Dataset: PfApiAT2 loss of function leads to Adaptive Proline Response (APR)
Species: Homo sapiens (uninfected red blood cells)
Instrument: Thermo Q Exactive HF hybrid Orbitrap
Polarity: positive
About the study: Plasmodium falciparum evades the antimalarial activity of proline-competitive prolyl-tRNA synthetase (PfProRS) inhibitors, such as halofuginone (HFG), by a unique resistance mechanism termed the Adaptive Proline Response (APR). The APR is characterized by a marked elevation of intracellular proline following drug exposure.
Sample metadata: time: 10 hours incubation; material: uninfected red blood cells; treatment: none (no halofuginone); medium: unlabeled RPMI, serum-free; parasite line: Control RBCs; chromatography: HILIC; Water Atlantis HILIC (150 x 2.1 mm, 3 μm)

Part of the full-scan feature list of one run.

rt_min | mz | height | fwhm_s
2.34 | 296.045 | 4.3e5 | 21
2.34 | 532.355 | 8.2e5 | 8
2.35 | 504.324 | 1.7e6 | 11
2.36 | 488.300 | 2.8e5 | 10
2.36 | 533.359 | 2.8e5 | 8
2.38 | 336.326 | 3.7e5 | 11
2.38 | 352.320 | 2.5e5 | 16
2.38 | 315.134 | 7.6e5 | 12
2.38 | 256.227 | 6.3e5 | 8
2.39 | 354.336 | 2.4e5 | 8
2.39 | 226.071 | 3.3e5 | 16
2.39 | 158.154 | 3.1e5 | 16
2.41 | 179.143 | 5.2e5 | 7
2.41 | 123.081 | 4.7e5 | 29
2.42 | 175.148 | 1.2e6 | 5
2.42 | 273.253 | 6.4e5 | 6
2.42 | 244.081 | 5.3e5 | 10
2.42 | 250.178 | 5.0e5 | 5
2.42 | 109.101 | 3.7e5 | 16
2.42 | 327.216 | 3.3e5 | 7
2.42 | 95.086 | 3.0e5 | 9
2.42 | 331.128 | 2.6e5 | 13
2.42 | 111.081 | 2.6e5 | 27
2.42 | 197.154 | 7.2e5 | 6
2.43 | 227.183 | 6.2e5 | 5
2.43 | 161.132 | 4.0e5 | 5
2.45 | 200.164 | 9.6e5 | 6
2.45 | 207.159 | 6.8e5 | 9
2.45 | 212.165 | 4.8e5 | 23
2.46 | 189.070 | 2.8e5 | 10
2.46 | 301.118 | 1.8e6 | 14
2.48 | 242.211 | 5.9e5 | 11
2.48 | 186.213 | 2.3e5 | 9
2.48 | 265.003 | 1.0e6 | 39
2.48 | 333.144 | 7.7e5 | 13
2.48 | 212.092 | 4.9e5 | 12
2.49 | 198.149 | 2.8e5 | 9
2.50 | 232.075 | 3.4e5 | 11
2.50 | 362.142 | 2.4e5 | 19
2.51 | 108.081 | 6.5e5 | 5
2.51 | 186.149 | 3.0e5 | 9
2.54 | 172.133 | 5.8e5 | 14
2.56 | 118.065 | 6.9e5 | 9
2.57 | 284.331 | 7.7e5 | 19
2.57 | 104.107 | 4.2e5 | 1
2.57 | 637.305 | 3.3e5 | 1
2.57 | 354.336 | 3.3e5 | 1
2.57 | 520.509 | 3.1e5 | 1
2.57 | 663.453 | 2.7e5 | 2
2.57 | 654.331 | 2.3e5 | 1
2.57 | 174.051 | 1.2e6 | 20
2.57 | 155.106 | 3.9e5 | 22
2.59 | 169.086 | 4.5e5 | 24
2.59 | 217.057 | 7.7e5 | 20
2.59 | 181.159 | 2.6e5 | 14
2.60 | 100.076 | 3.0e5 | 44
2.60 | 630.191 | 1.4e6 | 9
2.60 | 683.194 | 4.8e5 | 10
2.60 | 186.215 | 2.3e5 | 5
2.61 | 217.199 | 3.6e5 | 13
2.61 | 200.092 | 2.4e5 | 17
2.63 | 170.117 | 2.5e5 | 15
2.64 | 186.213 | 2.4e5 | 10
2.65 | 361.139 | 1.2e6 | 19
2.68 | 141.040 | 2.9e5 | 13
2.73 | 114.030 | 3.5e5 | 15
2.73 | 199.060 | 2.8e5 | 12
2.73 | 193.143 | 2.4e5 | 14
2.73 | 319.128 | 2.3e5 | 16
2.75 | 108.081 | 9.0e5 | 16
2.75 | 251.185 | 5.4e5 | 15
2.75 | 186.213 | 2.7e5 | 7
2.75 | 309.227 | 3.6e5 | 19
2.76 | 74.351 | 5.3e5 | 2
2.76 | 666.131 | 4.6e5 | 2
2.76 | 686.176 | 2.3e5 | 3
2.76 | 74.463 | 2.8e5 | 1
2.79 | 697.210 | 2.0e6 | 6
2.79 | 118.065 | 6.2e5 | 3
2.79 | 74.463 | 5.2e5 | 2
2.79 | 74.352 | 1.4e6 | 3
2.79 | 668.187 | 8.1e5 | 19
2.79 | 72.460 | 4.3e5 | 4
2.80 | 74.096 | 8.9e5 | 1
2.82 | 214.081 | 2.3e5 | 34
2.83 | 667.184 | 2.1e6 | 20
2.83 | 74.352 | 1.6e6 | 2
2.83 | 650.157 | 6.7e5 | 18
2.83 | 74.463 | 5.6e5 | 3
2.83 | 74.351 | 5.6e5 | 2
2.83 | 74.574 | 4.4e5 | 10
2.83 | 369.351 | 2.8e5 | 8
2.85 | 673.182 | 1.0e6 | 20
2.85 | 615.184 | 2.0e6 | 18
2.85 | 74.463 | 5.4e5 | 2
2.85 | 154.042 | 2.3e5 | 18
2.88 | 657.202 | 5.7e5 | 9
2.88 | 665.168 | 3.2e5 | 12
2.88 | 648.167 | 2.3e5 | 15
2.89 | 74.463 | 5.2e5 | 3
